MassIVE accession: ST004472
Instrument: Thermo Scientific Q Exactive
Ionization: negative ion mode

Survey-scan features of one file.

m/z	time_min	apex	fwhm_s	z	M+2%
867.592	3.34	2.5e5	42	-	-
172.957	3.36	1.3e5	37	-	-
196.994	3.37	8.0e4	35	-	-
870.616	3.38	1.7e5	35	-	-
108.996	3.39	2.6e5	36	-	-
76.970	3.40	2.5e5	40	-	-
241.073	3.40	1.4e5	6	-	-
95.980	3.40	9.9e4	40	-	-
95.025	3.40	6.4e5	33	1	-
199.805	3.41	2.0e5	1	-	-
870.578	3.42	9.6e4	19	-	-
277.122	3.43	1.1e5	11	-	-
313.099	3.44	8.4e4	11	-	-
842.548	3.48	2.5e5	40	1	-
866.588	3.48	4.8e5	41	-	-
892.605	3.48	3.1e5	35	-	-
843.590	3.48	1.2e5	42	-	-
866.551	3.48	8.8e4	16	1	-
261.001	3.52	8.3e4	9	-	-
157.997	3.54	1.7e5	8	-	-
894.620	3.55	8.5e4	28	-	-
121.040	3.55	1.1e5	17	-	-
158.123	3.56	1.5e5	2	-	-
820.564	3.57	8.7e4	27	-	-
844.605	3.58	2.6e5	33	1	14
893.609	3.58	1.8e5	36	-	-
844.561	3.61	4.5e5	44	1	34
157.998	3.61	1.6e5	4	-	-
168.066	3.63	2.3e5	28	1	-
112.985	3.63	1.3e5	80	-	-
265.037	3.63	7.9e4	10	-	-
276.977	3.65	1.3e5	15	-	-
157.996	3.66	1.9e5	2	-	-
219.175	3.72	1.1e5	60	-	-
157.996	3.72	2.7e5	3	-	-
153.981	3.75	1.2e5	47	-	-
158.123	3.79	2.8e5	4	-	-
119.976	3.80	2.0e5	47	-	-
83.025	3.82	5.1e5	50	-	-
186.103	3.83	5.3e5	64	-	-
158.125	3.83	3.2e5	7	1	-
135.971	3.84	3.1e5	49	-	-
157.996	3.84	2.6e5	1	-	-
115.003	3.84	2.0e5	22	-	-
130.066	3.87	5.9e5	29	-	-
155.061	3.87	2.9e5	28	-	-
221.104	3.88	1.2e5	61	-	-
132.045	3.90	9.3e4	41	-	-
159.058	3.90	9.0e4	22	-	-
135.045	3.93	7.2e5	48	-	-
158.123	3.93	2.8e5	1	-	-
80.916	3.94	3.2e5	28	-	-
158.126	3.97	2.2e5	4	-	-
157.998	3.97	2.3e5	2	-	-
248.080	3.99	2.8e5	10	2	-
163.040	3.99	1.9e5	22	-	-
279.614	3.99	1.3e5	21	2	-
158.123	4.01	1.8e5	2	1	-
157.996	4.01	1.8e5	2	-	-
194.057	4.01	1.0e5	42	-	-
327.233	4.01	9.2e4	11	1	-
78.918	4.02	2.6e5	28	-	-
303.232	4.02	1.5e5	13	-	-
394.280	4.02	8.8e4	19	-	-
158.126	4.06	1.2e5	2	-	-
769.501	4.06	3.0e5	10	1	24
157.996	4.06	1.7e5	3	-	-
147.012	4.09	1.4e5	16	-	-
166.062	4.09	1.1e5	43	-	-
281.248	4.09	6.1e5	11	1	-
319.240	4.11	1.2e5	10	1	34
279.232	4.11	3.7e5	11	1	-
99.009	4.11	1.4e5	32	-	-
309.170	4.11	1.1e5	10	-	-
195.024	4.14	1.9e5	18	-	-
269.248	4.14	1.6e5	10	-	-
121.032	4.14	1.2e5	17	-	-
115.040	4.14	5.9e5	20	1	-
257.239	4.15	1.1e5	11	-	-
161.009	4.16	5.3e5	20	-	-
101.060	4.16	1.7e5	7	-	-
295.609	4.18	6.0e5	18	2	-
92.034	4.18	1.5e5	21	-	-
447.133	4.18	1.2e5	10	1	-
558.332	4.18	1.1e5	27	-	-
291.209	4.18	7.9e4	9	-	-
159.029	4.19	1.8e5	14	-	-
241.217	4.20	1.7e5	10	1	-
208.985	4.21	1.3e5	18	-	-
236.105	4.21	5.0e5	9	1	-
221.154	4.21	3.3e5	10	1	-
164.035	4.21	1.2e5	18	-	-
116.928	4.21	9.2e4	30	-	-
190.014	4.22	4.7e5	15	1	-
227.201	4.23	4.8e5	9	1	-
356.171	4.23	1.9e5	10	1	-
220.146	4.24	1.5e5	8	-	-
158.126	4.24	9.8e4	10	-	-
264.008	4.25	1.9e5	16	1	-
249.051	4.25	1.2e5	13	-	-
122.975	4.25	4.6e5	41	-	-
253.123	4.25	1.5e5	8	-	-
287.611	4.25	1.3e5	12	-	-
157.999	4.25	9.5e4	3	-	-
248.874	4.25	8.9e4	2	-	-
160.040	4.26	4.2e5	17	1	-
223.996	4.26	4.2e5	7	1	32
242.122	4.28	2.2e5	7	-	-
199.170	4.28	5.5e5	8	1	-
244.137	4.29	2.7e5	7	-	-
130.996	4.29	1.3e5	17	-	-
288.619	4.29	9.2e4	13	-	-
297.243	4.30	8.8e4	10	-	-
197.038	4.31	1.0e5	15	-	-
107.050	4.31	2.4e5	9	-	-
118.001	4.31	2.1e5	18	-	-
167.035	4.32	2.1e5	8	-	-
185.154	4.32	9.4e4	22	-	-
123.045	4.32	7.9e4	10	-	-
116.004	4.32	3.1e5	21	-	-
199.035	4.32	1.1e5	13	-	-
269.212	4.32	9.3e4	8	-	-
417.231	4.32	9.0e4	7	-	-
128.999	4.33	1.8e5	19	-	-
246.991	4.33	1.1e5	8	-	-
137.986	4.33	1.1e5	12	-	-
216.106	4.33	8.7e4	7	-	-
171.139	4.34	4.0e5	12	-	-
108.021	4.34	1.4e5	10	-	-
177.040	4.34	1.7e5	7	-	-
86.983	4.35	9.1e4	5	-	-
105.038	4.35	8.7e4	7	-	-
172.040	4.35	6.0e5	6	1	-
238.067	4.35	1.7e5	5	-	-
554.315	4.35	1.2e5	5	1	-
236.026	4.35	9.4e4	5	-	-
87.035	4.35	8.8e4	5	-	-
555.272	4.36	6.4e5	5	1	6
592.363	4.36	3.0e5	3	2	-
235.181	4.36	2.0e5	7	-	-
200.050	4.36	1.8e5	6	-	-
197.056	4.36	1.2e5	4	-	-
163.076	4.36	1.1e5	6	-	-
511.304	4.36	1.1e5	4	1	-
365.117	4.36	9.8e4	5	-	-
509.288	4.36	9.4e4	4	-	-
498.289	4.36	8.5e4	5	1	-
507.272	4.36	2.6e5	5	1	-
513.271	4.36	2.2e5	7	-	-
93.034	4.36	1.7e5	6	-	-
271.227	4.36	1.1e5	5	-	-
299.259	4.36	1.0e5	6	-	-
165.019	4.36	9.0e4	8	-	-
145.040	4.37	2.5e5	5	-	-
345.087	4.37	2.5e5	7	1	-
116.050	4.37	1.6e5	4	-	-
200.075	4.37	1.5e5	5	-	-
381.192	4.37	1.1e5	6	-	-
162.019	4.37	9.4e4	8	-	-
149.060	4.37	9.1e4	6	-	-
790.538	4.38	6.0e5	3	1	21
129.092	4.38	3.6e5	6	1	-
255.052	4.38	3.4e5	4	1	9
788.522	4.38	2.4e5	3	1	-
358.296	4.38	2.1e5	4	1	-
188.035	4.38	1.7e5	5	-	-
786.507	4.38	1.2e5	3	1	-
149.024	4.38	1.2e5	5	-	-
243.009	4.38	9.3e4	4	-	-
334.251	4.38	4.1e5	4	1	31
736.491	4.38	2.0e5	3	1	-
391.070	4.38	1.7e5	5	1	35
742.538	4.38	1.2e5	4	1	-
219.077	4.38	1.1e5	4	-	-
332.236	4.38	8.6e4	3	-	-
212.067	4.38	8.5e4	6	-	-
265.074	4.39	6.9e5	5	1	-
243.046	4.39	1.4e5	4	-	-
140.035	4.39	1.3e5	20	-	-
136.040	4.39	1.3e5	5	-	-
147.032	4.39	1.1e5	7	-	-
888.529	4.39	1.1e5	3	1	-
329.190	4.39	8.8e4	5	-	-
165.055	4.39	8.4e4	5	-	-
187.097	4.39	8.3e4	6	-	-
146.024	4.39	5.0e5	33	1	-
171.102	4.39	3.8e5	5	1	-
101.061	4.39	3.7e5	87	-	-
147.066	4.39	3.4e5	13	-	-
145.087	4.39	2.9e5	8	-	-
171.056	4.39	2.7e5	12	-	-
215.014	4.39	2.2e5	5	-	-
714.507	4.39	1.7e5	5	1	-
118.030	4.39	1.5e5	30	-	-
227.129	4.39	1.2e5	4	-	-
205.035	4.39	1.2e5	6	-	-
912.574	4.39	1.1e5	4	1	-
258.116	4.39	1.1e5	5	1	-
207.088	4.39	8.9e4	4	-	-
131.071	4.39	8.8e4	5	-	-
226.121	4.39	8.2e4	5	-	-
267.090	4.40	4.5e5	6	-	-
154.014	4.40	4.4e5	18	1	-
183.066	4.40	2.4e5	14	-	-
175.097	4.40	2.2e5	5	-	-
188.075	4.40	1.9e5	5	-	-
110.024	4.40	1.9e5	19	-	-
174.059	4.40	1.8e5	5	-	-
357.155	4.40	1.4e5	7	-	-
152.035	4.40	1.2e5	58	-	-
85.029	4.40	1.2e5	27	-	-
127.040	4.40	1.1e5	6	-	-
187.051	4.40	1.1e5	5	-	-
252.054	4.40	9.4e4	5	-	-
217.011	4.40	8.1e4	5	-	-
109.040	4.40	7.9e4	60	-	-
892.605	4.40	5.8e5	5	1	23
868.561	4.40	4.4e5	5	1	33
888.574	4.40	3.1e5	5	1	-
216.077	4.40	1.2e5	10	-	-
891.592	4.40	1.0e5	4	-	-
220.038	4.40	8.3e4	5	-	-
333.111	4.41	4.4e5	6	1	33
864.530	4.41	3.1e5	4	1	-
172.088	4.41	1.2e5	12	-	-
136.076	4.41	8.4e4	4	-	-
192.066	4.41	7.9e4	16	-	-
297.134	4.42	1.8e5	7	1	-
890.588	4.42	1.8e5	5	-	-
160.043	4.44	1.1e5	11	-	-
251.037	4.44	1.0e5	6	-	-
854.590	4.44	1.0e5	8	-	-
96.970	4.44	2.9e5	21	-	-
98.967	4.46	1.3e5	19	-	-
838.559	4.47	2.8e5	7	1	-
814.515	4.47	2.4e5	8	1	-
826.559	4.47	1.1e5	7	-	-
842.585	4.49	6.6e5	8	1	-
313.099	4.49	3.5e5	7	1	33
277.122	4.49	2.1e5	7	-	-
73.029	4.49	4.9e5	115	-	-
219.175	4.49	1.4e5	108	1	-
812.543	4.49	1.0e5	7	1	-
844.605	4.50	4.5e5	11	-	-
788.499	4.50	8.1e4	7	1	-
119.017	4.52	5.7e5	63	-	-
121.040	4.53	5.6e5	11	1	-
236.033	4.53	1.3e5	9	-	-
99.008	4.53	1.0e5	6	-	-
181.061	4.53	1.0e5	13	-	-
845.609	4.54	2.3e5	12	-	-
790.515	4.54	2.1e5	7	1	-
814.559	4.54	1.9e5	8	1	-
821.567	4.54	1.8e5	14	-	-
802.559	4.55	9.9e4	7	-	-
179.038	4.55	3.6e5	31	1	-
103.040	4.55	1.4e5	14	-	-
818.585	4.56	4.5e5	9	1	-
820.563	4.56	3.4e5	15	-	-
822.560	4.56	1.4e5	14	-	-
819.552	4.56	9.9e4	4	-	-
141.017	4.57	5.3e5	66	-	-
764.498	4.59	1.6e5	8	1	-
790.558	4.59	1.0e5	8	1	-
788.544	4.59	1.4e5	7	1	-
134.894	4.61	4.6e5	29	-	-
136.891	4.63	1.5e5	22	-	-
887.556	4.64	9.5e4	43	-	-
276.978	4.64	8.9e4	63	-	-
886.551	4.69	2.9e5	43	-	-
810.528	4.69	1.2e5	36	-	-
834.527	4.69	1.1e5	25	-	-
885.548	4.77	5.3e5	44	-	-
179.038	4.91	3.1e5	2	-	-
105.989	4.92	9.9e4	116	-	-
179.038	4.95	3.2e5	2	-	-
208.934	4.99	1.8e5	73	-	-
158.046	4.99	8.3e4	39	-	-
356.103	5.05	2.6e5	37	1	-
332.059	5.05	6.0e5	38	-	-
334.056	5.05	2.3e5	37	-	-
226.004	5.06	1.2e5	155	-	-
179.038	5.19	2.8e5	8	-	-
224.007	5.29	2.4e5	156	-	-
179.038	5.34	2.6e5	11	-	-
257.068	5.53	1.0e5	14	-	-
179.038	5.53	2.3e5	4	-	-
222.010	5.55	1.8e5	155	-	-
179.038	5.60	2.1e5	7	-	-
169.007	5.62	1.7e5	157	-	-
179.038	5.72	1.9e5	66	-	-
330.919	5.74	1.1e5	111	-	-
171.004	5.84	1.6e5	159	-	-
198.954	6.03	1.1e5	150	-	-
343.498	6.05	7.9e4	99	-	-
153.981	6.14	9.8e4	42	-	-
512.268	6.55	1.8e5	48	-	-
122.061	6.66	1.8e5	81	-	-
138.056	6.70	2.7e5	83	-	-
206.040	6.75	4.2e5	81	-	-
166.051	6.84	4.5e5	84	-	-
784.336	6.85	9.7e4	20	-	-
236.105	6.88	1.7e5	30	-	-
640.331	6.89	7.9e4	3	-	-
221.154	6.90	1.1e5	33	-	-
294.179	6.91	3.6e5	31	-	-
329.152	6.94	6.5e5	33	-	-
331.149	6.97	2.1e5	31	-	-
330.156	6.97	1.3e5	33	-	-
481.322	7.01	1.1e5	14	-	-
596.495	7.01	9.5e4	70	-	-
838.670	7.03	1.1e5	34	-	-
178.949	7.06	8.4e4	76	-	-
730.001	7.07	8.8e4	12	-	-
479.990	7.08	8.4e4	9	-	-
837.006	7.10	1.3e5	23	-	-
498.990	7.10	3.2e5	28	1	-
839.336	7.10	9.8e4	7	-	-
783.670	7.10	9.1e4	20	-	-
785.002	7.11	1.3e5	21	-	-
550.661	7.11	9.5e4	18	-	-
391.070	7.11	8.5e4	11	-	-
569.993	7.11	8.2e4	25	-	-
659.330	7.11	7.9e4	9	-	-
447.318	7.12	8.5e4	20	-	-
844.562	7.14	1.7e5	4	-	-
816.531	7.15	1.9e5	4	1	40
846.561	7.15	8.2e4	3	-	-
288.619	7.15	1.4e5	4	-	-
265.075	7.16	1.6e5	9	-	-
783.004	7.16	9.6e4	25	-	-
243.046	7.17	1.5e5	8	-	-
149.024	7.17	1.3e5	26	-	-
792.530	7.17	9.2e4	3	-	-
341.170	7.17	1.4e5	4	-	-
328.161	7.17	1.3e5	4	2	-
267.090	7.17	1.2e5	8	-	-
243.027	7.17	8.9e4	6	-	-
923.503	7.18	4.1e5	5	1	-
295.609	7.18	2.6e5	5	2	-
241.030	7.18	2.3e5	7	-	-
909.548	7.18	1.7e5	4	1	-
329.169	7.18	1.3e5	4	-	-
881.517	7.18	1.1e5	4	-	-
862.551	7.18	1.0e5	4	-	-
343.149	7.18	8.9e4	4	-	-
200.050	7.18	8.8e4	7	-	-
188.023	7.18	8.3e4	3	-	-
783.501	7.18	8.3e4	8	-	-
602.345	7.18	6.4e5	4	-	-
883.532	7.18	3.3e5	4	1	-
336.159	7.18	3.1e5	4	2	-
626.347	7.18	1.6e5	4	-	-
311.103	7.18	1.2e5	4	-	-
836.538	7.18	1.1e5	5	-	-
512.268	7.18	1.1e5	4	-	-
337.167	7.18	1.1e5	2	-	-
644.291	7.18	1.1e5	5	-	-
203.034	7.18	8.4e4	6	-	-
810.528	7.19	7.2e5	5	1	18
857.517	7.19	5.7e5	4	1	25
544.317	7.19	4.7e5	4	-	-
330.134	7.19	3.4e5	4	2	-
252.054	7.19	1.2e5	4	-	-
345.087	7.19	1.0e5	2	-	-
735.520	7.19	9.4e4	4	-	-
464.320	7.19	9.2e4	10	-	-
314.081	7.19	8.9e4	4	-	-
147.066	7.19	8.9e4	9	-	-
931.516	7.19	8.8e4	4	-	-
335.151	7.19	8.1e4	2	-	-
412.216	7.19	8.1e4	3	-	-
901.542	7.19	7.9e4	3	-	-
144.045	7.20	2.2e5	5	-	-
528.264	7.20	1.8e5	6	-	-
681.354	7.20	1.4e5	4	-	-
917.539	7.20	1.3e5	4	-	-
557.920	7.20	1.2e5	2	-	-
949.526	7.20	1.2e5	4	-	-
312.088	7.20	1.1e5	3	-	-
871.531	7.20	9.7e4	2	-	-
594.241	7.20	9.2e4	2	-	-
190.051	7.20	8.2e4	5	-	-
476.278	7.20	6.3e5	4	1	-
834.527	7.20	5.5e5	6	1	-
100.004	7.20	5.2e5	4	-	-
192.066	7.20	4.7e5	3	-	-
571.288	7.20	3.6e5	4	1	-
643.288	7.20	3.5e5	4	-	-
410.200	7.20	3.2e5	3	-	-
160.043	7.20	2.4e5	4	-	-
603.348	7.20	2.3e5	4	-	-
245.093	7.20	2.3e5	4	-	-
806.497	7.20	2.1e5	5	1	-
572.348	7.20	2.0e5	4	1	-
933.532	7.20	2.0e5	4	1	-
580.361	7.20	1.9e5	3	-	-
782.497	7.20	1.9e5	4	-	-
412.246	7.20	1.8e5	5	-	-
313.119	7.20	1.8e5	4	-	-
